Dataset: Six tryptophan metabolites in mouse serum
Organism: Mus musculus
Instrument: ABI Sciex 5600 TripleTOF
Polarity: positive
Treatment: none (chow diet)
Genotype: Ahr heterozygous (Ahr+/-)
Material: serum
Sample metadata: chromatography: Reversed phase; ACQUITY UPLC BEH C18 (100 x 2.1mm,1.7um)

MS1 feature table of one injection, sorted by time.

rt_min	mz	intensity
13.56	854.5551	8.0e2
13.56	766.5400	7.6e2
13.56	430.3735	7.1e2
13.56	569.3786	6.8e2
13.56	952.5371	6.7e2
13.56	732.5456	6.6e2
13.56	701.5584	6.1e2
13.56	821.6449	5.5e2
13.56	509.3412	4.9e2
13.56	686.4466	3.2e2
13.60	791.6231	1.0e3
13.60	546.8653	9.2e2
13.60	400.7639	8.5e2
13.60	83.9966	8.4e2
13.60	752.5190	7.4e2
13.60	391.3342	6.5e2
13.60	824.6187	6.3e2
13.64	480.8257	1.0e3
13.73	577.3894	8.5e2
13.73	436.8049	8.3e2
13.73	797.6222	8.0e2
13.73	637.3954	7.7e2
13.73	352.2908	5.2e2
13.94	651.4047	5.6e2
14.12	786.5948	9.2e2
14.16	800.6673	1.0e3
14.16	755.5726	9.6e2
14.16	702.9441	9.0e2
14.20	184.0744	9.4e2
14.20	402.2640	8.8e2
14.20	564.4415	8.7e2
14.20	122.0962	8.5e2
14.29	764.6040	1.1e3
14.29	711.2712	9.6e2
14.38	620.3962	9.1e2
14.46	707.4721	9.7e2
14.51	126.9596	6.3e2
14.55	662.9496	8.6e2
14.55	84.9943	4.1e2
14.55	570.3988	4.0e2
14.68	665.9269	9.4e2
14.68	344.7884	8.1e2
14.72	399.2577	6.6e2
14.81	812.5452	9.7e2
14.81	772.5465	7.6e2
14.81	717.4639	5.4e2
14.85	630.4455	8.0e2
14.85	503.5020	2.8e2
14.89	596.9084	8.3e2
14.89	599.8909	6.9e2
14.89	706.5831	6.6e2
14.89	402.2654	5.3e2
14.89	351.2848	3.2e2
14.94	507.3272	7.0e2
14.94	588.3956	4.8e2
14.94	687.5477	3.2e2
14.98	577.3750	1.0e3
14.98	349.2743	9.8e2
14.98	697.5231	5.2e2
14.98	683.4540	4.8e2
15.02	713.9803	8.9e2
15.02	691.9684	8.6e2
15.02	610.4047	7.7e2
15.02	574.8953	6.7e2
15.02	636.4238	6.1e2
15.02	381.3523	6.0e2
15.02	413.7881	5.9e2
15.02	389.2627	5.3e2
15.02	798.5533	4.3e2
15.02	566.3796	4.2e2
15.02	761.5864	3.5e2
15.07	670.4598	1.1e3
15.07	797.6223	1.0e3
15.07	727.5688	9.5e2
15.07	860.6166	9.2e2
15.07	827.6343	7.9e2
15.07	871.8880	7.9e2
15.07	669.9572	7.3e2
15.07	391.8350	7.2e2
15.07	802.6134	7.0e2
15.07	478.3262	6.7e2
15.07	759.5712	6.6e2
15.07	934.5273	6.4e2
15.07	826.6325	6.0e2
15.07	441.2100	5.6e2
15.07	386.3367	4.7e2
15.07	661.9436	4.7e2
15.07	281.2469	4.5e2
15.07	886.5394	4.3e2
15.07	606.3785	4.2e2
15.07	864.6437	4.2e2
15.07	663.4893	4.2e2
15.07	792.6297	4.0e2
15.07	69.9932	3.6e2
15.07	195.1016	2.9e2
15.11	787.6025	9.1e2
15.11	860.6065	7.2e2
15.11	904.5458	5.7e2
15.11	903.5421	5.4e2
15.15	807.5669	5.1e2
